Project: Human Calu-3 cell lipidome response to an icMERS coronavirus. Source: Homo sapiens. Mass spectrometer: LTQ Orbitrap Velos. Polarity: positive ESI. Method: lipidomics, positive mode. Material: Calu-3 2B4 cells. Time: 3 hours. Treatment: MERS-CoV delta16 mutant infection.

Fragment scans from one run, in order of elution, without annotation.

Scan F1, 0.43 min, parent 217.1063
88.0643 : 2
88.9079 : 5
104.0441 : 3
110.9474 : 17
114.9526 : 4
128.8450 : 10
133.0313 : 6
147.1712 : 8
154.9999 : 86
157.0827 : 12
159.1419 : 3
161.0294 : 3
172.9990 : 97
175.0446 : 7
175.9253 : 7
189.1404 : 3
199.0714 : 100
199.9750 : 14

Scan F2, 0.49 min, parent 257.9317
71.0528 : 6
83.0501 : 6
100.9693 : 18
103.0013 : 16
106.9545 : 16
118.1541 : 13
123.1546 : 17
127.0964 : 8
133.0246 : 14
145.1513 : 6
151.0887 : 14
152.8488 : 13
165.9607 : 32
170.0817 : 14
191.1967 : 28
195.1606 : 48
198.1035 : 9
201.1435 : 32
203.0670 : 9
204.2189 : 21
214.1032 : 25
217.0327 : 37
222.2487 : 21
225.8064 : 5
229.0687 : 6
239.2091 : 38
240.1015 : 100
241.0285 : 66

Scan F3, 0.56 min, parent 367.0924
97.1087 : 4
137.1234 : 6
175.0736 : 6
179.1131 : 4
255.3084 : 4
264.2040 : 5
268.1710 : 4
279.1797 : 6
282.0009 : 4
282.9771 : 6
284.9429 : 7
291.3423 : 3
293.1635 : 7
294.1541 : 4
307.1519 : 15
309.0515 : 100
310.0757 : 5
311.1638 : 5
320.0210 : 3
321.2339 : 7
323.0611 : 14
324.9184 : 5
326.1371 : 3
338.3801 : 6
340.1925 : 50
349.2456 : 33
350.0028 : 4
358.8591 : 3

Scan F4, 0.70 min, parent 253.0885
59.0291 : 9
95.1223 : 5
97.0923 : 3
102.9126 : 3
109.0855 : 3
115.0751 : 3
127.1328 : 5
129.0194 : 7
137.0666 : 5
149.0614 : 7
151.1054 : 7
171.1513 : 8
174.9618 : 12
176.9698 : 10
180.0976 : 3
186.0647 : 8
189.1355 : 10
192.9891 : 7
194.1105 : 6
195.0610 : 18
197.1396 : 10
207.2550 : 15
211.0103 : 17
212.9589 : 4
217.1660 : 18
225.0101 : 6
235.1939 : 100
236.2738 : 7

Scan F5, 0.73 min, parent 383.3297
94.9511 : 16
124.9214 : 10
151.0844 : 11
177.0477 : 6
193.0548 : 8
215.2086 : 7
231.1648 : 9
247.2205 : 11
253.3158 : 12
256.7098 : 6
258.0096 : 7
271.1866 : 16
285.0171 : 7
291.3315 : 8
297.8690 : 8
301.0145 : 7
301.8390 : 6
320.9324 : 7
322.8967 : 55
327.1658 : 25
338.8191 : 11
340.1912 : 8
341.0991 : 24
345.0832 : 8
351.2619 : 7
365.1186 : 100
365.9709 : 42
374.0360 : 6

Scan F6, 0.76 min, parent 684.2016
220.9990 : 5
340.9888 : 15
355.1083 : 13
427.7907 : 4
429.1030 : 100
445.0951 : 4
506.2880 : 3
510.7483 : 3
516.7851 : 3
550.1972 : 5
599.9196 : 3
602.7301 : 2
610.2531 : 3
618.8193 : 4
622.9929 : 2
624.5518 : 5
626.1958 : 3
639.9104 : 5
640.9966 : 5
642.5049 : 6
650.4407 : 9
658.0656 : 2
665.9897 : 8
666.8080 : 5
670.3908 : 5

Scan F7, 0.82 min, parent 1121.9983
793.2537 : 21
839.3698 : 22
948.7012 : 98
979.8765 : 63
1009.5994 : 24
1024.1311 : 12
1037.8962 : 40
1048.4401 : 21
1062.7021 : 20
1078.0341 : 17
1086.2681 : 11
1104.1669 : 100
1112.9235 : 71

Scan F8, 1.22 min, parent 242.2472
58.0668 : 6
71.0764 : 4
83.0540 : 3
111.0544 : 12
116.0663 : 6
130.0630 : 6
155.0039 : 4
176.1153 : 12
179.1332 : 13
183.0126 : 5
197.9139 : 56
200.0610 : 4
207.1981 : 18
212.0273 : 11
224.1384 : 60
225.1936 : 100

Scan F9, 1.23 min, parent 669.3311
277.2538 : 12
295.3097 : 82
303.0723 : 7
340.0366 : 34
381.2769 : 12
390.1855 : 10
391.3222 : 12
449.1112 : 9
486.6862 : 8
526.0115 : 12
542.1132 : 9
550.0227 : 18
581.8842 : 15
584.8785 : 36
586.8454 : 8
606.9991 : 12
610.5874 : 13
612.3589 : 17
623.2193 : 19
624.1732 : 25
624.8440 : 84
625.8012 : 52
638.2771 : 14
639.1309 : 42
650.8770 : 84
651.8289 : 19
652.4427 : 100
654.0297 : 15

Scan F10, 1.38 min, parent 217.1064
110.9604 : 9
128.9916 : 13
142.9706 : 6
147.1165 : 3
151.1780 : 4
155.0115 : 83
156.0316 : 2
157.0683 : 19
158.0157 : 16
173.0038 : 89
175.9471 : 26
181.2215 : 3
194.0148 : 3
199.0767 : 100
200.0875 : 8

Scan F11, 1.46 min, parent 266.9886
81.0542 : 7
98.0832 : 5
123.0713 : 4
125.1127 : 4
131.0256 : 4
135.0943 : 4
141.0266 : 7
146.9581 : 6
150.0564 : 3
151.0596 : 6
161.0174 : 6
169.0998 : 21
178.0970 : 7
192.9749 : 10
203.0308 : 8
203.7813 : 5
205.1003 : 5
207.0967 : 6
208.0058 : 9
211.1315 : 6
221.2131 : 19
222.2208 : 7
225.2215 : 12
231.2500 : 22
237.0486 : 4
248.2894 : 38
249.1082 : 100
250.2935 : 6

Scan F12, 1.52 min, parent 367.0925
122.9806 : 3
125.0551 : 3
203.1890 : 4
210.1855 : 2
219.1065 : 3
237.1604 : 4
247.1538 : 3
250.2984 : 2
265.3015 : 5
267.0407 : 6
269.2039 : 4
271.1149 : 5
279.1758 : 3
284.7874 : 3
291.2033 : 4
295.2284 : 4
307.2831 : 10
308.0076 : 3
309.0070 : 100
309.9939 : 10
321.2609 : 2
323.0157 : 8
323.8801 : 4
324.8722 : 4
339.1686 : 6
340.1723 : 26
349.2831 : 29
350.3249 : 6

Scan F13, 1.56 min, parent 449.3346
86.1202 : 6
217.0841 : 9
267.3182 : 15
288.7520 : 5
290.1056 : 10
291.1355 : 10
306.9819 : 5
315.0697 : 8
323.2064 : 8
335.1606 : 8
345.1571 : 9
353.0096 : 6
360.6868 : 10
363.9997 : 18
367.0706 : 20
389.0155 : 23
389.9890 : 8
391.8185 : 10
393.2064 : 10
404.9085 : 16
405.9713 : 9
410.9612 : 13
413.4407 : 13
421.4361 : 5
422.8907 : 11
430.9576 : 100
432.0090 : 27
433.2390 : 20

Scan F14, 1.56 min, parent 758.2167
267.0725 : 4
281.0389 : 65
327.0189 : 8
355.0694 : 20
429.1486 : 42
459.4721 : 8
466.4406 : 8
503.1663 : 100
568.5240 : 5
626.8962 : 7
644.6571 : 9
657.7478 : 8
673.1630 : 19
676.7579 : 4
682.0783 : 9
688.9167 : 10
696.2249 : 17
696.8765 : 6
698.7343 : 15
700.6999 : 5
713.8732 : 9
714.9154 : 8
720.8161 : 5
734.0455 : 7
735.5959 : 11
736.2537 : 15
740.0837 : 23
741.1476 : 20

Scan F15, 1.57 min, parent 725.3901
351.4018 : 87
469.0468 : 14
506.8035 : 19
528.8232 : 21
534.8011 : 24
539.3264 : 13
568.4148 : 23
594.8135 : 24
605.4825 : 14
639.4559 : 16
641.0540 : 73
644.2710 : 18
645.6187 : 13
649.7260 : 11
656.8551 : 23
663.9645 : 28
665.1620 : 32
665.9537 : 48
671.7425 : 18
680.9618 : 50
685.9493 : 20
689.3643 : 19
696.3925 : 12
703.9818 : 13
707.0962 : 100
708.2135 : 92
708.8798 : 12
721.2117 : 12

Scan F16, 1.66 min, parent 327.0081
98.9822 : 3
133.0959 : 5
175.0905 : 8
219.0405 : 3
235.1969 : 3
237.0639 : 3
239.1675 : 3
242.9282 : 2
244.9656 : 6
250.9719 : 100
253.2853 : 5
267.0568 : 4
284.0735 : 5
291.2452 : 4
309.1310 : 20
310.2137 : 2
318.2781 : 2

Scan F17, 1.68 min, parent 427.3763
111.0418 : 6
128.9928 : 26
141.0691 : 7
185.0023 : 17
203.1043 : 7
209.1110 : 3
220.1414 : 2
251.1123 : 4
253.1387 : 3
269.1450 : 100
287.1422 : 46
297.0401 : 5
315.2601 : 29
328.9352 : 6
336.8650 : 2
339.2918 : 2
341.9048 : 4
342.9785 : 5
357.1290 : 3
366.8767 : 3
383.1057 : 8
384.9696 : 3
405.2265 : 4
409.0061 : 14
410.0361 : 11
418.1462 : 3

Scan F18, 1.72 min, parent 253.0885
97.0954 : 3
99.0194 : 5
105.0907 : 4
111.1425 : 6
127.0143 : 3
133.0775 : 3
136.9644 : 6
150.1544 : 3
151.0348 : 4
155.0985 : 6
157.0971 : 8
169.1883 : 12
174.9417 : 13
177.0046 : 6
179.1254 : 9
179.7857 : 2
190.1615 : 3
191.2134 : 2
193.1831 : 20
194.1371 : 3
195.0795 : 15
197.1153 : 12
207.2627 : 21
211.0735 : 10
212.8465 : 3
225.2570 : 3
235.2498 : 100
236.1185 : 9

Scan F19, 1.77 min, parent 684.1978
267.0811 : 3
284.9156 : 2
295.0357 : 2
341.0994 : 12
355.1102 : 14
428.1810 : 3
429.1039 : 100
438.4351 : 3
445.1936 : 3
446.9210 : 2
458.3489 : 3
461.9783 : 2
489.1381 : 2
562.9929 : 5
578.6503 : 3
608.8354 : 5
620.9929 : 7
623.9676 : 6
624.7631 : 5
628.4515 : 2
640.0672 : 6
640.9533 : 4
648.0500 : 4
648.8618 : 5
657.6315 : 3
662.0642 : 4
665.8616 : 8
667.1041 : 12

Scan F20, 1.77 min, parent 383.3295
121.0289 : 7
123.1072 : 6
147.0400 : 6
181.0428 : 10
209.2664 : 5
224.9428 : 6
247.2846 : 27
253.1199 : 13
264.9410 : 18
267.1919 : 11
281.2299 : 6
284.9337 : 8
301.1378 : 8
309.0832 : 6
312.0401 : 5
322.9217 : 34
325.1961 : 8
327.2195 : 17
337.3655 : 5
338.9232 : 16
339.9833 : 6
341.0335 : 5
342.8956 : 5
347.1293 : 10
356.8465 : 12
365.1609 : 100
366.0066 : 9
367.0644 : 9

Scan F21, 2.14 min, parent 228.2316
73.9955 : 6
97.1224 : 4
102.0620 : 3
109.0649 : 9
111.1328 : 5
128.0753 : 4
140.0764 : 4
142.0325 : 3
155.1505 : 5
158.1063 : 12
165.0948 : 7
182.2157 : 9
184.1790 : 16
187.0659 : 7
192.2193 : 9
193.2030 : 61
210.1663 : 42
211.1381 : 100

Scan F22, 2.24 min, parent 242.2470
69.0796 : 2
72.0469 : 3
123.9595 : 6
128.0559 : 4
130.1071 : 3
141.1816 : 3
143.0538 : 7
144.0827 : 14
154.0593 : 15
156.8511 : 6
168.0963 : 13
169.2129 : 13
174.9273 : 4
178.1325 : 6
181.1129 : 6
182.1884 : 10
182.8848 : 4
194.2466 : 8
196.1745 : 18
197.9837 : 31
199.9527 : 4
200.8841 : 19
207.2099 : 19
212.0715 : 3
220.0505 : 20
224.1831 : 37
225.1390 : 100

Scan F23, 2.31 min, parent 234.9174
96.9995 : 6
107.0495 : 2
117.0030 : 3
128.8991 : 20
136.1003 : 5
137.1634 : 4
142.9390 : 3
147.0565 : 4
150.1388 : 4
161.0940 : 8
173.8626 : 3
175.1471 : 2
177.0814 : 6
179.1273 : 15
190.1709 : 5
193.0966 : 27
193.9641 : 2
207.1777 : 4
217.1433 : 100
218.1066 : 10

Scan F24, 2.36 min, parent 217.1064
103.9691 : 3
109.1275 : 2
119.0243 : 2
121.1036 : 3
129.0137 : 8
155.0922 : 68
157.0309 : 17
158.1035 : 8
173.0805 : 69
173.9362 : 2
175.9991 : 36
193.9627 : 2
199.0566 : 100

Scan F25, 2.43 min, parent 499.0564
210.8897 : 9
269.0719 : 6
285.2422 : 9
289.7315 : 17
325.1674 : 9
336.1006 : 17
366.0468 : 24
382.0339 : 7
384.1469 : 15
399.1580 : 14
415.0254 : 17
417.0117 : 16
417.9842 : 7
418.9135 : 6
423.1835 : 20
424.6502 : 24
425.2541 : 10
426.9704 : 11
437.0283 : 7
438.8066 : 53
440.7400 : 10
441.3539 : 9
455.0749 : 30
467.4381 : 7
469.9163 : 7
470.6770 : 19
480.8631 : 100
481.7402 : 23

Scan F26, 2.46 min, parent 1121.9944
835.7203 : 36
935.1717 : 45
982.0335 : 24
988.8741 : 89
1024.3844 : 100
1048.0464 : 71
1086.5078 : 37
1095.4670 : 28
1103.7042 : 47

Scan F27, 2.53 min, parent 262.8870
142.9383 : 42
164.9202 : 100
245.2260 : 3
262.8870 : 10

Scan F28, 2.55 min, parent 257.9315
104.0741 : 5
118.1563 : 11
130.0724 : 5
134.0394 : 5
139.0421 : 25
141.1771 : 6
142.0726 : 4
157.1587 : 6
161.1255 : 4
168.2086 : 19
176.8221 : 11
179.0964 : 27
181.0470 : 22
184.0984 : 17
198.1493 : 35
199.1778 : 10
200.1246 : 13
211.9933 : 10
215.7646 : 41
216.7653 : 37
222.1921 : 12
226.1054 : 5
229.1486 : 7
239.1630 : 17
240.1447 : 76
241.1151 : 100
241.8081 : 5
243.1150 : 13

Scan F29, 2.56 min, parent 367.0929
109.0259 : 2
135.0684 : 4
137.9675 : 2
149.1337 : 2
177.1267 : 3
193.0573 : 3
208.1508 : 4
212.2373 : 6
223.0200 : 2
255.2598 : 6
268.7211 : 8
270.9001 : 3
279.0507 : 5
293.3199 : 5
295.9359 : 4
307.2731 : 9
308.9789 : 100
321.3396 : 6
323.1127 : 8
324.1201 : 8
325.0948 : 7
325.8960 : 6
331.3616 : 11
340.1704 : 31
346.9030 : 3
349.2396 : 49
350.0260 : 5
350.9011 : 3

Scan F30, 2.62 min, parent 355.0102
144.1185 : 8
181.1810 : 6
189.0424 : 10
207.0784 : 9
222.1558 : 6
223.0214 : 9
229.1570 : 5
247.3033 : 10
251.1049 : 10
255.1708 : 5
256.9075 : 17
267.0535 : 21
281.0707 : 7
285.0361 : 14
293.2844 : 6
295.0145 : 31
297.2041 : 8
301.2584 : 7
308.1794 : 5
309.0705 : 27
310.2444 : 15
311.0381 : 14
311.9465 : 10
318.9341 : 10
326.3666 : 5
336.9341 : 100
337.9853 : 12
340.3664 : 5
